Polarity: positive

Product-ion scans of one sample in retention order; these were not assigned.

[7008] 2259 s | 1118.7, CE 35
509.6 0.64, 610.2 0.22, 649.3 0.08, 682.3 1.00,
778.4 0.15, 877.2 0.34, 895.4 0.49, 972.5 0.16,
974.8 0.55, 1061.5 0.22, 1091.1 0.15

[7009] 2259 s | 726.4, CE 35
333.4 0.07, 457.0 0.06, 485.4 0.09, 501.1 0.19,
540.5 0.07, 548.1 0.07, 608.1 0.29, 609.4 1.00,
613.3 0.11, 627.4 0.72, 628.3 0.38, 679.8 0.10,
685.5 0.16, 695.7 0.06, 697.5 0.10, 702.6 0.06,
707.4 0.54, 708.2 0.13

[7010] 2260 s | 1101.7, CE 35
339.2 0.05, 372.3 0.03, 391.3 0.03, 485.3 0.20,
486.2 0.07, 504.3 0.05, 598.2 0.03, 607.3 0.12,
632.4 0.03, 637.2 0.03, 647.2 0.36, 665.2 1.00,
891.4 0.08, 892.5 0.06, 970.4 0.05, 988.5 0.04,
1043.4 0.18, 1083.7 0.32

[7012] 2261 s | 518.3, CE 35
184.1 0.34, 500.3 1.00

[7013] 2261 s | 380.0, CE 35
311.9 1.00

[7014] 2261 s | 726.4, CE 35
319.1 0.07, 372.3 0.09, 381.6 0.07, 514.4 0.25,
544.8 0.08, 608.5 0.78, 609.2 0.41, 609.8 0.10,
613.3 0.13, 614.3 0.15, 626.0 0.07, 627.3 1.00,
628.4 0.14, 679.2 0.11, 685.2 0.22, 702.9 0.07,
707.1 0.23, 708.1 0.56

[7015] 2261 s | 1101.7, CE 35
339.3 0.03, 485.3 0.14, 486.4 0.07, 504.4 0.04,
514.2 0.03, 607.3 0.10, 632.3 0.04, 637.3 0.03,
647.3 0.30, 665.3 1.00, 745.3 0.04, 891.4 0.06,
892.4 0.04, 970.4 0.04, 988.4 0.03, 1043.4 0.19,
1073.6 0.03, 1083.6 0.29

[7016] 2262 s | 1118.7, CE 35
637.8 0.34, 640.5 0.44, 667.4 0.57, 682.2 0.33,
795.7 0.37, 812.5 1.00, 821.5 0.27, 877.7 0.30,
882.1 0.36, 892.7 0.63, 908.8 0.47, 916.6 0.74,
956.5 0.44, 962.7 0.74, 971.5 0.90, 989.3 0.33,
990.7 0.63, 1100.1 0.40

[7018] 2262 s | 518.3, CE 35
184.2 0.35, 500.4 1.00

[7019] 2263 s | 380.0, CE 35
312.0 1.00

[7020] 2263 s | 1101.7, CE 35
339.2 0.06, 357.1 0.02, 372.2 0.03, 485.3 0.16,
486.3 0.09, 514.3 0.04, 598.4 0.03, 607.3 0.08,
632.3 0.02, 647.3 0.27, 665.3 1.00, 745.4 0.03,
891.5 0.07, 892.4 0.04, 970.6 0.05, 988.4 0.05,
1043.4 0.18, 1083.6 0.31

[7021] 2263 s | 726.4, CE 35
361.3 0.13, 415.4 0.12, 440.1 0.08, 489.3 0.09,
497.7 0.09, 577.2 0.10, 608.3 0.57, 609.4 1.00,
613.3 0.09, 614.6 0.09, 622.8 0.07, 627.5 0.75,
651.2 0.10, 658.2 0.08, 685.2 0.28, 703.2 0.08,
707.1 0.22, 708.5 0.26
